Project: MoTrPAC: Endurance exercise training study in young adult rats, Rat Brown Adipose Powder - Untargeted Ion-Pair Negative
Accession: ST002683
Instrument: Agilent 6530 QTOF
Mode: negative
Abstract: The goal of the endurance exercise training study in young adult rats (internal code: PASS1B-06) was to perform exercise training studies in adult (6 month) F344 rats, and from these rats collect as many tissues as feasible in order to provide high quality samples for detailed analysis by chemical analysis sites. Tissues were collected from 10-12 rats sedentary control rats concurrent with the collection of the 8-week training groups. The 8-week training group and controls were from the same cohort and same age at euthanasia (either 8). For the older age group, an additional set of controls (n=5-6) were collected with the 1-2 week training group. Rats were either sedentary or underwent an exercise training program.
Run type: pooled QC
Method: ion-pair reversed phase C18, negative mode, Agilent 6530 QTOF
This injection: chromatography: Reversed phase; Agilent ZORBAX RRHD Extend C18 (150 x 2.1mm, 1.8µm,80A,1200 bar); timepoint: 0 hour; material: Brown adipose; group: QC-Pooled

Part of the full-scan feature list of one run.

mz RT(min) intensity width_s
382.012 7.41 2.9e3 26
556.973 7.41 2.7e3 12
258.993 7.41 2.5e3 11
622.972 7.41 2.3e3 11
464.994 7.41 2.0e3 16
498.985 7.43 7.3e3 12
387.027 7.43 7.3e3 9
404.090 7.43 6.6e3 4
440.965 7.43 3.6e3 18
562.988 7.43 2.8e3 30
434.952 7.43 2.7e3 33
132.925 7.45 6.6e3 30
722.099 7.45 6.4e3 7
587.005 7.45 5.3e3 11
456.996 7.45 3.7e3 33
425.974 7.45 3.2e3 15
176.989 7.45 3.1e3 10
604.975 7.45 2.4e3 9
480.987 7.46 7.5e3 9
580.987 7.46 4.2e3 28
598.959 7.46 3.0e3 31
518.951 7.46 2.2e3 10
398.982 7.48 8.1e3 34
210.046 7.48 4.7e3 6
476.968 7.48 2.5e3 10
262.051 7.48 2.4e3 5
506.004 7.48 2.3e3 16
335.105 7.50 3.7e3 6
254.966 7.50 3.6e3 9
499.983 7.50 2.2e3 13
236.949 7.51 4.9e3 7
437.044 7.51 2.3e3 7
331.072 7.51 2.3e3 5
566.974 7.51 2.1e3 26
497.002 7.53 6.2e3 11
355.041 7.53 4.9e3 5
502.995 7.53 4.5e3 7
348.970 7.53 4.3e3 7
330.953 7.53 3.2e3 6
103.041 7.53 2.3e3 18
